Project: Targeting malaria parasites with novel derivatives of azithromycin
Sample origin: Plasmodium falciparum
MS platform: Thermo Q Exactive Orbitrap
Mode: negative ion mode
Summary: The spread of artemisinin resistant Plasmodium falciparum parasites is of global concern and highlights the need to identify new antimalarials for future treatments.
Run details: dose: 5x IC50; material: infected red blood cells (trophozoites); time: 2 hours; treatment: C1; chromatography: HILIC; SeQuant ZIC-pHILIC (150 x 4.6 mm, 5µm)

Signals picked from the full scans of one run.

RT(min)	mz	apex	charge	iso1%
15.51	168.991	5.3e4	-	-
15.51	373.004	4.3e4	-	-
15.51	291.058	3.9e4	-	-
15.51	388.853	3.6e4	-	-
15.52	453.335	1.5e5	-	-
15.52	326.852	1.5e5	-	-
15.52	307.115	5.4e4	-	-
15.52	206.911	4.5e4	-	-
15.52	448.790	4.4e4	-	-
15.52	307.033	4.2e4	-	-
15.54	182.932	1.5e5	-	-
15.54	267.039	1.3e5	-	-
15.54	304.871	7.8e4	-	-
15.56	117.020	2.0e5	1	4
15.56	211.034	3.9e4	-	-
15.57	262.878	4.1e4	-	-
15.57	248.990	3.4e4	-	-
15.57	366.996	3.1e4	-	-
15.59	200.942	2.0e5	-	-
15.59	171.041	1.8e5	1	10
15.59	189.052	9.4e4	-	-
15.59	382.818	5.2e4	-	-
15.59	448.005	3.7e4	-	-
15.61	156.952	1.4e5	-	-
15.61	129.020	6.3e4	-	-
15.61	227.008	5.7e4	-	-
15.61	463.978	3.2e4	-	-
15.62	290.100	3.7e4	-	-
15.64	172.958	5.9e4	-	-
15.65	203.068	1.2e5	-	-
15.65	283.933	4.3e4	-	-
15.67	556.372	2.0e5	-	-
15.67	217.961	6.8e4	-	-
15.67	338.845	5.3e4	-	-
15.67	144.028	4.9e4	-	-
15.67	200.023	3.7e4	-	-
15.69	357.142	9.7e4	1	20
15.69	188.018	4.9e4	-	-
15.69	363.884	3.3e4	-	-
15.70	231.060	5.0e4	-	-
15.70	177.968	3.6e4	-	-
15.70	782.541	3.1e4	1	53
15.72	557.375	6.9e4	-	-
15.72	160.002	5.9e4	-	-
15.72	247.034	4.5e4	-	-
15.72	330.204	4.1e4	-	-
15.72	154.037	3.2e4	-	-
15.74	239.969	7.4e4	-	-
15.74	315.880	5.0e4	-	-
15.74	263.930	4.4e4	-	-
15.74	105.039	3.6e4	-	-
15.74	399.861	3.6e4	-	-
15.74	279.904	3.2e4	-	-
15.75	203.992	1.2e5	-	-
15.75	266.011	4.9e4	-	-
15.77	299.907	6.3e4	-	-
15.77	260.089	4.1e4	-	-
15.79	342.826	1.9e5	-	-
15.79	483.185	1.8e5	1	27
15.79	254.863	1.4e5	-	-
15.79	442.777	7.7e4	-	-
15.79	282.889	7.0e4	-	-
15.79	464.764	5.9e4	-	-
15.79	233.935	5.6e4	-	-
15.79	504.784	5.3e4	-	-
15.79	542.735	4.1e4	-	-
15.79	225.124	3.5e4	-	-
15.79	564.717	3.4e4	-	-
15.79	277.925	3.2e4	-	-
15.80	320.845	2.0e5	-	-
15.80	298.862	1.1e5	-	-
15.80	404.827	7.9e4	-	-
15.80	458.751	7.5e4	-	-
15.80	376.801	6.9e4	-	-
15.80	398.792	6.9e4	-	-
15.80	374.773	5.9e4	-	-
15.80	382.844	5.5e4	-	-
15.80	322.843	5.3e4	-	-
15.80	278.852	5.0e4	-	-
15.80	360.799	4.8e4	-	-
15.80	156.914	4.8e4	-	-
15.80	172.926	4.7e4	-	-
15.80	344.824	4.1e4	-	-
15.80	620.713	3.6e4	-	-
15.80	536.730	3.5e4	-	-
15.80	392.775	3.4e4	-	-
15.80	521.141	3.4e4	-	-
15.80	241.089	3.1e4	-	-
15.82	198.906	2.1e5	-	-
15.82	336.819	1.8e5	-	-
15.82	358.800	1.7e5	-	-
15.82	420.801	1.4e5	-	-
15.82	95.986	1.2e5	-	-
15.82	260.906	1.2e5	-	-
15.82	222.885	1.2e5	-	-
15.82	216.916	1.2e5	-	-
15.82	292.828	9.4e4	-	-
15.82	398.818	7.5e4	-	-
15.82	520.758	6.2e4	-	-
15.82	480.737	5.9e4	-	-
